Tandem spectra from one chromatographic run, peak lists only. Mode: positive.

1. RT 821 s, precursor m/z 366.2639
strong (>30%): 279.1689 348.2680 349.3228
medium (5-30%): 88.0734 280.9628 282.0433 284.7430 307.2849 308.6737 331.3507

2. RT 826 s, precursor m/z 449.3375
strong (>30%): 128.9852 363.9293 366.8794 389.2090 431.2415 440.4691
medium (5-30%): 305.2950 364.9833 391.0679 432.4030

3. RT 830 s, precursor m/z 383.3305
strong (>30%): 365.4157
medium (5-30%): 107.1055 175.2207 253.2683 297.9142 299.0410 300.9405 323.3129 325.3091 366.2729

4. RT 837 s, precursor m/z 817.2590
strong (>30%): 732.1492 732.9947 735.1037 757.4939 759.1185 772.7841 799.0704
medium (5-30%): 184.1925 754.8539 800.7830

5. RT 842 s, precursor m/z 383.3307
strong (>30%): 365.2752
medium (5-30%): 145.1196 157.1173 175.1445 247.1786 285.2037 301.0772 323.1450 325.2620 366.3570

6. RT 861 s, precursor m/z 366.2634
strong (>30%): 279.1509 281.0039 284.9878 331.3374 348.2451 349.4105
medium (5-30%): 282.1261 306.1813 307.1498 307.9722

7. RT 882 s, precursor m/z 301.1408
strong (>30%): 214.0382 219.0335 240.2235 283.1264
medium (5-30%): 136.8397 216.0767 244.0084 245.2029 255.1390 259.0151

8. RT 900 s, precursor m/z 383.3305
strong (>30%): 365.2840
medium (5-30%): 157.0858 163.2129 189.2128 271.3363 296.2828 301.0305 323.2555 341.2829 366.2953

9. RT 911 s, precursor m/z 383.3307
strong (>30%): 365.2978
medium (5-30%): 157.1828 159.1517 163.1787 173.1087 229.1623 247.2096 303.3174 323.1188 366.4509

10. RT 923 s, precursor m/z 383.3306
strong (>30%): 365.3061
medium (5-30%): 157.1642 163.1938 247.2100 253.3014 299.2233 301.1336 323.2834 325.3019 366.3361

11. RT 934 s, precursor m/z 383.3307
strong (>30%): 365.3058 383.3327
medium (5-30%): 156.9831 257.3109 285.2041 299.1225 323.1867 325.0490 341.4096 366.3399

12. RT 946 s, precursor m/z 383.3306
strong (>30%): 365.3083
medium (5-30%): 157.1797 159.1212 163.1999 247.2233 298.2744 299.0098 323.1608 324.1959 366.3409

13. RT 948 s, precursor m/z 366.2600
strong (>30%): 128.9534 144.9269 202.9218 331.3339 349.3457
medium (5-30%): 104.9922 164.9202 220.9707 308.8848 348.2190

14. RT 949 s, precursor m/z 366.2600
strong (>30%): 279.1844 331.3421 348.2825 349.2816
medium (5-30%): 280.9471 281.9780 306.1538 307.1996 308.1017 310.3729

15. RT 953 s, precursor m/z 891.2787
strong (>30%): 805.9477 806.8340 809.0040 809.8831 831.9835
medium (5-30%): 830.9158 832.8599 833.8987 847.1036 874.2316

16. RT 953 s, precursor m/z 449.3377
strong (>30%): 128.9534
medium (5-30%): 92.0876 99.9266 164.9203 271.2021 284.8705 342.3813 415.7404

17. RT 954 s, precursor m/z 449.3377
strong (>30%): 364.0137 365.0028 367.1763 389.2222 431.2340 432.2771
medium (5-30%): 129.0585 285.0632 307.0907 405.0029

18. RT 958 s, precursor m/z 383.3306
strong (>30%): 365.3798
medium (5-30%): 107.1461 157.1447 163.1934 247.2859 253.2121 299.1198 301.0345 323.3016 324.1475

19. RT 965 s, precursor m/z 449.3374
strong (>30%): 364.0789 364.9777 391.4208 431.3580
medium (5-30%): 279.0163 367.0883 368.0077 388.9410 413.3197 432.2109

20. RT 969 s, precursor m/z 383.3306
strong (>30%): 365.2791
medium (5-30%): 157.0162 163.1395 189.1955 247.2619 253.2426 271.2231 323.2839 355.3365 366.3070

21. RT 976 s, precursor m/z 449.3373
strong (>30%): 364.0306 364.7892 366.9464 389.0385 390.0349 390.9326 405.1561 431.3356 432.2484
medium (5-30%): 413.1359

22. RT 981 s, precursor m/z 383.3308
strong (>30%): 365.2878
medium (5-30%): 157.1233 163.1658 247.1687 271.3048 298.9385 301.1156 323.1683 325.2625 366.2970

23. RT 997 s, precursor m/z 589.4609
strong (>30%): 531.4185
medium (5-30%): 502.8341 503.9327 505.0005 507.2106 529.2049 530.5152 545.0183 570.7994 571.6386

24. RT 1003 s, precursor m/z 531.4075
strong (>30%): 273.1449 345.1878 513.3318
medium (5-30%): 111.0438 291.1482
weak (<5%): 123.0068 125.0498 167.0894 185.1303

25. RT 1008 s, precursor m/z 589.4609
strong (>30%): 504.1349 531.3513 571.5114
medium (5-30%): 505.0280 506.8789 507.9830 528.8724 529.8156 545.1866 572.4827

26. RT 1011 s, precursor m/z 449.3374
strong (>30%): 363.9063 364.9395 366.9275 389.1674 391.2028 431.3489 432.3340 433.0097
medium (5-30%): 363.0612 390.0497

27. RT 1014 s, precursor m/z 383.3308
strong (>30%): 365.2517
medium (5-30%): 109.0703 157.0018 213.2202 229.1621 253.2251 298.9734 301.0331 323.3040 325.1794

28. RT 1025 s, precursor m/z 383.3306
strong (>30%): 365.3076 383.3356
medium (5-30%): 157.0887 175.1387 247.2793 301.0377 323.1590 325.2081 327.1027 366.3405

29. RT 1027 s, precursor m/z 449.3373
strong (>30%): 363.9193 366.9146 391.0848 431.3100 432.0869
medium (5-30%): 255.1812 364.9350 368.0396 389.2104 391.9877

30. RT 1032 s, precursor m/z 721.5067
strong (>30%): 597.5953 635.6661 636.2715 637.1740 639.2042 661.3766 663.4725 677.9415 703.5361 704.6151

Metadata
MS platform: LTQ Velos ETD
Method: LC-MS/MS lipidomics, positive mode
Run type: blank
Dataset: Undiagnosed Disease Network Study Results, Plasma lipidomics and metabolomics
